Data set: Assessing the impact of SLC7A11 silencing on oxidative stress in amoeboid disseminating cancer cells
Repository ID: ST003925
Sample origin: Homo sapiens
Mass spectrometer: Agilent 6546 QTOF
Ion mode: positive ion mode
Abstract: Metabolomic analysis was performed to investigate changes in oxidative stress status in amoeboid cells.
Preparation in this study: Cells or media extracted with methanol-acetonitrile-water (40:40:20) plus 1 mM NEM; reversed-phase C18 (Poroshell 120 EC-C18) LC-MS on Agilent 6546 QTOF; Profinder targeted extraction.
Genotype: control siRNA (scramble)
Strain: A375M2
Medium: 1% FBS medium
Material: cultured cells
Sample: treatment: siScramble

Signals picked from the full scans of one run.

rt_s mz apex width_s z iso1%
117 198.918 7.7e3 43 - -
119 212.879 1.2e4 68 - -
121 246.934 2.1e4 141 - -
121 202.924 1.6e4 109 - -
125 302.891 1.4e4 78 - -
125 780.754 6.8e3 46 - -
126 632.787 8.6e3 91 - -
127 434.844 1.9e4 86 - -
128 252.864 6.2e3 26 - -
130 236.909 6.3e3 37 - -
132 444.800 9.5e3 63 - -
132 233.890 7.0e3 68 - -
132 394.840 5.4e3 34 - -
133 224.885 7.5e3 55 - -
133 224.905 5.1e3 48 - -
134 959.973 5.1e3 8 - -
135 109.943 1.4e4 71 - -
136 626.771 1.1e4 88 - -
138 396.891 8.8e3 18 - -
138 394.873 5.5e3 52 - -
139 228.923 6.9e3 129 - -
139 226.897 5.6e3 51 - -
140 218.889 1.1e4 74 - -
140 648.752 7.2e3 69 - -
141 117.931 1.4e4 69 - -
141 126.936 1.0e4 62 - -
142 406.853 1.1e4 72 - -
143 258.881 9.0e3 63 - -
143 440.860 7.0e3 78 - -
143 654.769 5.3e3 66 - -
143 380.868 5.3e3 21 - -
144 230.890 1.9e4 66 - -
144 456.826 1.2e4 54 - -
146 214.927 2.4e4 46 - -
146 410.817 1.0e4 100 - -
146 242.916 9.6e3 72 - -
146 218.910 7.9e3 88 - -
150 450.810 1.2e4 61 - -
151 271.916 6.6e3 49 - -
152 374.916 9.4e3 16 - -
152 314.878 6.3e3 76 - -
152 252.866 6.0e3 38 - -
152 405.846 5.8e3 21 - -
152 780.759 5.8e3 4 - -
153 236.910 5.9e3 17 - -
154 959.962 1.1e4 30 1 23
154 304.886 6.7e3 57 - -
158 642.739 6.4e3 53 - -
159 298.869 1.8e4 61 - -
159 510.826 5.6e3 39 - -
159 296.916 5.1e3 74 - -
160 218.185 7.2e3 5 - -
161 206.929 5.4e3 46 - -
162 440.848 5.9e3 10 - -
163 282.892 2.1e4 7 1 16
163 118.947 1.2e4 35 - -
163 418.867 5.7e3 19 - -
164 182.927 1.5e4 13 - -
164 572.836 8.5e3 8 - -
164 217.914 6.3e3 7 - -
165 241.964 1.3e4 12 - -
165 162.919 9.1e3 13 - -
166 344.097 7.2e3 9 - -
166 418.856 6.6e3 13 - -
166 298.902 5.2e3 11 - -
167 100.963 2.1e4 14 - -
167 396.885 9.5e3 38 - -
167 216.950 7.9e3 12 - -
167 594.808 6.6e3 11 1 49
168 396.873 2.7e4 13 1 41
168 209.925 1.8e4 11 2 44
168 112.006 1.4e4 12 - -
168 244.945 9.2e3 13 - -
168 221.956 8.6e3 13 - -
169 286.914 1.4e4 12 - -
169 111.459 1.3e4 11 - -
169 220.922 1.2e4 15 1 17
169 308.891 1.1e4 11 - -
169 464.848 1.1e4 11 1 46
169 222.907 6.9e3 14 - -
169 297.906 6.5e3 11 2 58
169 190.933 5.4e3 10 - -
169 260.895 5.2e3 9 - -
169 336.891 5.1e3 13 - -
170 220.909 1.4e4 12 - -
170 130.949 1.4e4 12 - -
170 120.953 1.3e4 14 - -
170 102.951 7.9e3 12 - -
170 131.471 7.5e3 11 - -
170 143.969 7.1e3 11 - -
170 201.420 6.6e3 11 - -
170 418.851 6.6e3 9 - -
170 115.956 6.5e3 11 - -
170 119.964 6.4e3 11 - -
171 210.923 1.4e4 10 2 31
171 101.953 1.3e4 11 - -
171 189.935 1.2e4 12 - -
171 309.392 8.9e3 9 - -
171 309.889 7.7e3 11 2 59
171 124.962 6.9e3 10 - -
171 378.863 6.2e3 13 1 35
171 190.899 6.0e3 10 - -
172 267.916 2.5e4 12 - -
172 266.926 1.8e4 14 1 26
172 307.941 1.6e4 12 1 32
172 144.946 1.6e4 9 - -
172 111.957 1.5e4 12 - -
172 288.897 1.0e4 14 - -
172 334.889 9.7e3 12 - -
172 145.446 7.8e3 10 - -
172 243.912 7.7e3 10 - -
172 145.945 7.2e3 10 - -
172 448.870 6.5e3 10 - -
172 201.919 5.4e3 11 - -
172 140.970 5.4e3 6 - -
172 532.821 5.2e3 10 - -
172 221.910 5.1e3 10 - -
173 138.972 1.7e4 8 - -
173 200.920 1.5e4 11 - -
174 222.889 8.6e3 4 - -
174 334.902 8.1e3 12 - -
175 310.891 1.1e4 5 - -
175 959.961 6.5e3 7 - -
176 332.873 9.9e3 6 - -
176 428.930 9.7e3 4 - -
176 400.860 9.0e3 6 - -
176 126.127 7.9e3 6 - -
176 356.908 7.2e3 5 - -
176 144.101 7.0e3 8 - -
176 224.905 6.0e3 6 - -
176 378.876 5.5e3 7 - -
177 272.944 1.6e4 5 1 20
177 408.919 1.1e4 5 - -
177 468.846 9.2e3 6 - -
177 340.931 8.7e3 5 - -
177 604.823 8.6e3 5 - -
177 536.836 7.6e3 5 - -
177 232.907 7.6e3 3 - -
177 722.856 7.5e3 4 - -
177 204.956 7.3e3 5 - -
177 288.919 6.4e3 6 - -
177 476.906 6.4e3 5 - -
177 300.895 5.6e3 4 - -
177 263.145 5.4e3 7 - -
178 264.898 2.7e4 6 - -
178 332.885 8.3e3 5 - -
178 816.839 8.2e3 4 - -
178 748.854 8.2e3 5 - -
178 876.773 7.9e3 4 - -
178 680.866 7.9e3 4 - -
178 612.879 7.8e3 5 - -
178 672.809 7.3e3 5 - -
178 884.828 7.1e3 4 1 35
178 544.891 7.1e3 5 - -
178 740.797 7.0e3 5 - -
178 808.785 6.6e3 6 1 28
178 162.950 6.6e3 6 - -
178 1012.747 6.5e3 4 - -
178 944.758 5.4e3 4 - -
178 582.859 5.3e3 4 - -
178 952.812 5.3e3 4 - -
178 106.950 5.1e3 5 - -
179 158.964 2.5e4 5 - -
179 634.874 2.5e4 4 - -
179 694.803 2.4e4 4 - -
179 566.887 2.2e4 5 - -
179 626.816 2.2e4 4 - -
179 422.854 2.1e4 5 - -
179 762.791 2.0e4 4 - -
179 558.828 1.8e4 4 - -
179 906.822 1.8e4 4 - -
179 830.777 1.5e4 4 - -
179 898.764 1.5e4 4 - -
179 966.751 1.3e4 3 - -
179 974.811 1.2e4 4 - -
179 446.886 9.8e3 4 - -
179 786.822 9.7e3 4 - -
179 1042.797 8.8e3 4 - -
179 294.938 8.0e3 5 - -
179 378.899 7.9e3 4 - -
179 650.848 7.9e3 5 - -
179 854.809 7.4e3 4 - -
179 400.873 6.9e3 5 - -
179 718.834 6.3e3 5 - -
179 710.773 5.8e3 3 - -
179 778.757 5.3e3 5 - -
179 280.872 5.2e3 4 - -
180 730.809 1.5e4 3 - -
181 594.835 1.8e4 3 - -
181 396.840 1.0e4 6 - -
181 202.885 8.2e3 4 - -
182 288.859 1.9e4 4 - -
182 328.851 1.7e4 4 - -
182 306.870 1.3e4 3 - -
182 180.903 9.1e3 5 - -
183 244.870 6.7e3 4 - -
183 364.827 5.3e3 3 - -
190 256.820 7.2e3 6 - -
191 206.055 1.5e4 15 - -
191 367.139 5.6e3 3 - -
